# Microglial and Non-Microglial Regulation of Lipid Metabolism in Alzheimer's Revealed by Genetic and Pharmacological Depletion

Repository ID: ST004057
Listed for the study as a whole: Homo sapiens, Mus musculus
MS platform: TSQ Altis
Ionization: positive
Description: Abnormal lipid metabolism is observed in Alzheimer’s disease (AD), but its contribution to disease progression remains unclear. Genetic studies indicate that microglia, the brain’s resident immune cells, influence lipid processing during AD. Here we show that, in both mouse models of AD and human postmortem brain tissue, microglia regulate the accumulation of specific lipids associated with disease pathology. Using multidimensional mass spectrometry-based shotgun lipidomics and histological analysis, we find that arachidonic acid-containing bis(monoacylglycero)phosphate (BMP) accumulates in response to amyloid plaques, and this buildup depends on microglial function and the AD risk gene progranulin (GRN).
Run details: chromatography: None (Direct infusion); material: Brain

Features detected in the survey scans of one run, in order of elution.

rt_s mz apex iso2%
57 645.7 4.1e5 -
57 647.5 4.0e5 -
57 597.1 3.7e5 -
57 621.1 3.7e5 -
57 507.0 3.3e5 -
57 984.6 3.1e5 -
57 622.2 2.9e5 -
57 918.6 2.9e5 -
57 851.2 2.8e5 -
57 549.9 2.8e5 -
58 662.5 5.4e5 -
58 558.6 5.1e5 -
58 891.5 4.2e5 -
58 546.4 4.1e5 -
58 634.4 3.6e5 -
58 631.1 3.4e5 -
58 887.5 2.8e5 -
58 520.9 2.8e5 -
58 578.6 7.3e5 -
58 608.3 4.4e5 -
58 884.3 4.3e5 -
58 748.4 4.2e5 -
58 892.6 4.1e5 -
58 609.5 4.0e5 -
58 715.6 3.3e5 -
58 717.2 3.3e5 -
58 538.0 3.3e5 -
58 560.0 3.2e5 -
58 863.6 3.2e5 -
58 534.2 3.1e5 -
58 628.6 3.1e5 -
58 638.4 3.0e5 -
58 664.4 3.0e5 -
58 882.3 3.0e5 -
58 997.4 2.9e5 -
58 568.0 2.9e5 -
58 596.7 2.9e5 -
58 650.2 2.8e5 -
59 565.4 6.6e5 -
59 579.5 4.8e5 -
59 721.5 4.8e5 -
59 607.1 4.3e5 -
59 826.7 4.2e5 -
59 567.4 4.2e5 -
59 684.3 4.0e5 -
59 875.5 3.9e5 -
59 641.8 3.9e5 -
59 678.5 3.8e5 -
59 801.2 3.7e5 -
59 556.4 3.7e5 -
59 625.8 3.1e5 -
59 626.8 3.1e5 -
59 746.9 3.1e5 -
59 597.7 3.0e5 -
59 709.2 3.0e5 -
59 643.7 2.9e5 -
59 967.7 2.7e5 -
59 545.0 5.9e5 -
59 751.5 4.3e5 -
59 533.3 4.2e5 -
59 972.0 3.9e5 -
59 653.3 3.7e5 -
59 895.4 3.7e5 -
59 961.6 3.2e5 -
59 667.5 3.0e5 -
59 823.9 2.9e5 -
60 534.9 4.0e5 -
60 645.3 3.5e5 -
60 688.8 3.4e5 -
60 730.1 3.3e5 -
60 974.6 3.2e5 -
60 634.1 3.0e5 -
60 885.9 2.9e5 -
60 987.6 2.7e5 -
60 833.6 8.1e5 -
60 746.5 4.9e5 -
60 745.8 4.4e5 -
60 677.7 3.2e5 -
60 957.6 2.8e5 -
301 915.6 2.8e5 -
303 687.7 2.7e5 -
304 779.5 9.9e5 -
305 874.4 3.3e5 -
305 910.5 3.3e5 -
307 665.4 3.8e5 -
308 709.9 3.6e5 -
308 963.9 3.4e5 -
308 703.0 2.9e5 -
309 743.9 3.0e5 -
310 934.7 4.4e5 -
310 933.7 3.5e5 -
311 871.6 4.9e5 -
311 773.7 4.0e5 -
311 721.1 3.3e5 -
311 727.3 3.2e5 -
311 730.1 3.2e5 -
311 870.7 2.9e5 -
312 639.5 4.2e5 -
312 640.5 3.0e5 -
312 687.9 2.8e5 -
312 726.8 2.8e5 -
313 882.5 3.0e5 -
314 746.8 3.8e5 -
314 635.1 3.0e5 -
315 822.3 4.2e5 -
315 666.4 2.7e5 -
316 629.3 4.9e5 -
316 747.7 3.4e5 -
316 901.8 2.8e5 -
319 883.5 2.9e5 -
319 922.1 2.7e5 -
320 868.2 3.0e5 -
320 934.3 2.8e5 -
322 807.2 3.8e5 -
323 617.7 4.3e5 -
323 904.0 3.0e5 -
323 616.9 2.8e5 -
323 747.7 3.2e5 -
325 744.5 5.0e5 -
326 826.2 4.8e5 -
326 707.2 3.0e5 -
326 733.2 2.9e5 -
327 691.5 3.1e5 -
327 615.5 2.9e5 -
327 701.9 2.9e5 -
328 805.4 4.0e5 -
328 941.0 3.2e5 -
328 648.9 3.2e5 -
328 727.4 3.0e5 -
328 893.8 2.9e5 -
329 617.4 4.4e5 -
329 865.2 3.0e5 -
330 621.0 3.8e5 -
330 611.0 3.2e5 -
330 687.6 3.0e5 -
331 621.6 2.9e5 -
331 904.5 3.8e5 -
331 650.9 3.5e5 -
331 904.9 3.1e5 -
331 982.5 2.8e5 -
331 749.9 2.7e5 -
333 905.7 4.5e5 -
334 918.6 3.7e5 -
335 903.5 4.6e5 -
335 890.7 2.7e5 -
335 954.5 3.5e5 -
335 721.3 3.4e5 -
335 724.9 3.1e5 -
336 758.7 4.5e5 -
336 981.6 3.2e5 -
336 857.8 3.0e5 -
337 828.7 3.2e5 -
337 823.7 3.0e5 -
337 641.5 3.0e5 -
337 675.1 2.8e5 -
338 730.8 4.4e5 -
338 728.5 4.3e5 -
338 896.5 3.4e5 -
338 941.6 3.2e5 -
338 638.9 3.0e5 -
338 872.2 2.9e5 -
339 642.7 3.3e5 -
339 607.0 3.0e5 -
339 858.9 2.7e5 -
340 879.5 2.7e5 -
341 859.5 3.0e5 -
341 944.9 2.8e5 -
342 606.6 3.6e5 -
342 935.2 2.8e5 -
343 711.4 6.3e5 -
343 710.5 5.7e5 -
343 982.8 3.3e5 -
343 962.3 3.2e5 -
343 605.2 2.9e5 -
343 747.7 2.8e5 -
343 780.8 6.3e5 -
343 863.9 2.9e5 -
343 826.9 2.9e5 -
344 822.6 6.5e5 -
344 916.5 5.1e5 -
344 663.4 3.9e5 -
344 961.8 2.7e5 -
344 664.0 2.7e5 -
345 637.7 2.7e5 -
345 651.6 2.7e5 -
346 996.5 3.5e5 -
346 706.5 3.0e5 -
347 755.3 4.0e5 -
347 729.4 3.3e5 -
347 610.9 2.8e5 -
348 677.7 3.1e5 -
348 603.6 2.9e5 -
348 927.6 2.8e5 -
349 959.5 3.9e5 -
350 657.9 3.1e5 -
350 845.5 3.1e5 -
350 623.6 2.8e5 -
350 727.5 2.7e5 -
350 943.9 2.7e5 -
351 961.4 3.8e5 -
351 686.2 3.8e5 -
351 687.1 2.8e5 -
352 906.5 3.0e5 -
353 620.8 3.3e5 -
353 605.9 3.0e5 -
353 605.0 2.8e5 -
354 750.6 4.7e5 -
354 888.1 3.8e5 -
354 749.9 3.5e5 -
354 732.0 2.9e5 -
355 956.8 3.1e5 -
355 639.4 3.0e5 -
355 955.7 2.8e5 -
356 891.3 3.1e5 -
356 609.0 3.1e5 -
356 732.8 3.1e5 -
356 640.5 4.2e5 -
356 896.8 3.0e5 -
356 641.1 2.7e5 -
357 866.2 2.9e5 -
358 648.4 4.3e5 -
358 825.5 3.7e5 -
358 951.5 2.8e5 -
358 631.0 2.8e5 -
359 644.2 2.9e5 -
359 914.5 2.8e5 -
360 647.1 3.0e5 -
360 699.5 2.8e5 -
360 858.5 4.5e5 -
360 967.6 3.1e5 -
360 895.3 2.8e5 -
361 645.5 4.3e5 -
361 644.8 2.9e5 -
361 936.5 2.8e5 -
362 968.7 3.3e5 -
362 746.1 2.8e5 -
362 938.7 2.7e5 -
363 967.0 3.6e5 -
363 828.3 3.4e5 -
363 730.2 3.4e5 -
363 706.2 3.2e5 -
363 625.3 2.8e5 -
363 855.9 2.7e5 -
364 636.5 3.2e5 -
364 700.3 5.3e5 -
364 601.3 3.3e5 -
364 686.6 3.0e5 -
364 873.3 2.8e5 -
364 642.0 2.7e5 -
365 915.6 4.0e5 -
366 754.2 1.3e6 -
367 636.3 4.7e5 -
367 635.5 4.6e5 -
367 971.8 3.2e5 -
368 889.5 4.0e5 -
368 896.7 2.9e5 -
368 639.8 2.8e5 -
368 611.8 2.8e5 -
368 625.7 2.7e5 -
369 778.0 4.3e5 -
369 674.0 3.7e5 -
369 726.4 3.6e5 -
369 750.3 3.4e5 -
369 609.4 3.2e5 -
369 955.5 2.9e5 -
369 903.3 2.7e5 -
370 606.0 3.7e5 -
370 905.4 3.1e5 -
370 855.0 2.8e5 -
370 915.4 2.7e5 -
370 630.4 2.7e5 -
371 948.6 4.7e5 -
371 642.1 3.3e5 -
371 633.9 3.2e5 -
371 747.8 2.8e5 -
373 617.5 4.7e5 -
373 637.3 3.5e5 -
374 866.8 3.2e5 -
375 997.6 3.0e5 -
376 609.2 3.3e5 -
376 844.0 2.8e5 -
376 945.0 5.1e5 -
377 829.6 3.5e5 -
377 777.8 3.2e5 -
377 877.5 3.0e5 -
377 729.5 2.9e5 -
378 962.5 3.6e5 -
379 602.3 3.2e5 -
379 824.8 3.0e5 -
380 746.8 3.9e5 -
380 893.5 4.3e5 -
381 641.5 4.9e5 -
381 642.4 4.5e5 -
381 648.9 3.0e5 -
381 641.0 2.7e5 -
383 748.5 3.5e5 -
383 732.6 3.5e5 -
383 726.7 3.0e5 -
383 636.0 2.8e5 -
384 688.1 3.4e5 -
385 959.4 3.1e5 -
385 632.5 2.9e5 -
385 630.9 2.9e5 -
386 802.7 5.1e5 -
386 727.5 2.8e5 -
387 602.7 3.2e5 -
387 624.9 2.7e5 -
388 844.7 3.8e5 -
388 829.4 3.2e5 -
388 715.8 2.7e5 -
390 820.6 6.3e5 -
391 930.8 1.2e6 -
391 667.2 2.8e5 -
391 891.0 2.8e5 -
392 866.6 2.7e5 -
393 705.9 3.2e5 -
393 884.6 2.8e5 -
394 691.4 4.9e5 -
395 699.4 4.9e5 -
395 940.5 3.3e5 -
395 827.0 2.7e5 -
396 824.5 8.3e5 -
396 638.4 2.9e5 -
397 637.5 3.7e5 -
397 881.1 3.1e5 -
397 605.0 3.1e5 -
397 686.3 2.8e5 -
398 747.8 3.0e5 -
399 838.5 5.1e5 -
399 750.3 3.4e5 -
399 744.5 3.0e5 -
399 958.5 2.9e5 -
399 732.8 2.8e5 -
400 780.8 6.9e5 -
400 900.5 3.0e5 -
401 673.4 3.0e5 -
401 974.8 2.7e5 -
402 846.1 3.1e5 -
402 899.2 3.0e5 -
403 803.4 3.6e5 -
403 725.8 3.1e5 -
404 710.5 3.7e5 -
404 629.0 3.3e5 -
406 947.8 7.8e5 -
406 827.4 3.4e5 -
406 720.4 3.0e5 -
406 934.3 2.8e5 -
406 745.0 2.7e5 -
407 829.7 3.1e5 -
407 750.0 3.1e5 -
408 710.3 4.1e5 -
408 649.3 2.9e5 -
411 622.4 3.9e5 -
411 847.2 2.9e5 -
413 610.8 2.8e5 -
413 809.9 2.7e5 -
414 948.1 3.0e5 -
415 707.2 3.3e5 -
416 915.4 3.1e5 -
416 895.7 2.9e5 -
